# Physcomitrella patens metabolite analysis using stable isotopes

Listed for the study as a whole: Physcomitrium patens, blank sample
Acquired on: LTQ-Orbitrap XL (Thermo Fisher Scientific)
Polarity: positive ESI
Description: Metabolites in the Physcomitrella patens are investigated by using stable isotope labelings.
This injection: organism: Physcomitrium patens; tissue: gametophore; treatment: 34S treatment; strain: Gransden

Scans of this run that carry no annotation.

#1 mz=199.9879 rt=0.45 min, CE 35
(155.115, 2);(158.072, 16);(158.996, 100);(160.068, 3)

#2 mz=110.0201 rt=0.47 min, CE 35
(89.621, 100);(98.355, 22)

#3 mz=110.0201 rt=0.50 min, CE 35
(69.087, 100);(103.031, 47);(103.999, 37);(107.046, 62)

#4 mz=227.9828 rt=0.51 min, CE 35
(186.966, 100);(204.786, 1)

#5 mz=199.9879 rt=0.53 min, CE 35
(155.015, 3);(158.129, 25);(159.022, 100);(159.954, 5);(176.787, 2)

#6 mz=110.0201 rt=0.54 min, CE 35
(69.086, 100);(82.084, 60);(104.947, 85)

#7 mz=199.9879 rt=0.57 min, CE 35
(155.149, 3);(158.126, 26);(158.996, 100);(159.986, 6);(176.840, 3);(183.085, 1)

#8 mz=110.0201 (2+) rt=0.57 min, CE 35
(89.685, 100);(98.460, 20)

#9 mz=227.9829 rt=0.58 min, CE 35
(186.947, 100);(210.066, 1)

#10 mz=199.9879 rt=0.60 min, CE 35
(74.102, 1);(155.035, 4);(158.057, 23);(159.016, 100);(159.960, 7);(177.016, 2)

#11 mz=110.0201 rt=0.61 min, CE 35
(89.620, 100);(98.440, 21)

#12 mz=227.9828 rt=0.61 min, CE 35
(186.948, 100);(210.141, 1)

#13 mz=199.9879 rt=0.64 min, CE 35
(155.066, 2);(158.017, 15);(158.980, 100);(159.968, 3);(176.877, 1)

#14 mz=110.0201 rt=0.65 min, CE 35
(92.011, 100);(102.933, 12);(106.965, 38)

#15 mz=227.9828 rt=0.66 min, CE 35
(186.956, 100)

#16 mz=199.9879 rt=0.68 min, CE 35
(74.087, 1);(155.044, 3);(158.141, 25);(158.998, 100);(159.953, 4);(176.864, 2)

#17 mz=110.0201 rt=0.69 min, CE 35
(89.641, 100);(98.442, 23)

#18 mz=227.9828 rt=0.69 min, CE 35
(186.916, 100)

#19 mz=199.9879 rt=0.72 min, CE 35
(74.053, 1);(155.142, 2);(158.167, 28);(158.987, 100);(160.023, 5);(176.954, 2)

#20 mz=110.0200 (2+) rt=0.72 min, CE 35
(89.723, 100);(98.425, 18)

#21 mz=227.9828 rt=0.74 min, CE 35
(186.904, 100)

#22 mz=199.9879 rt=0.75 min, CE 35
(74.060, 1);(155.014, 4);(158.008, 21);(158.976, 100);(160.040, 6);(176.917, 2)

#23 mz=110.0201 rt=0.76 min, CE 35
(69.030, 21);(105.084, 100);(107.126, 90)

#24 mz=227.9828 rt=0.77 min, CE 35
(186.957, 100)

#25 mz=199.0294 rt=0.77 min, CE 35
(74.103, 17);(100.040, 6);(153.045, 5);(158.033, 100);(176.069, 1);(181.123, 4);(189.954, 1)

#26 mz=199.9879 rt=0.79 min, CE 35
(155.073, 3);(158.145, 26);(158.998, 100);(159.970, 7);(176.981, 3)

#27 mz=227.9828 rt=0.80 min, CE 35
(186.967, 100);(210.118, 1)

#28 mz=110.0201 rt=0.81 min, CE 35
(65.994, 41);(68.913, 100);(82.954, 11);(108.147, 18)

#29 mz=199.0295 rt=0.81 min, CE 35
(100.081, 5);(126.974, 1);(153.056, 6);(157.983, 100);(181.128, 5);(183.825, 1)

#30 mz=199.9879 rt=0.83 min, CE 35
(74.098, 1);(155.005, 3);(158.029, 18);(158.978, 100);(160.087, 5);(176.884, 2)
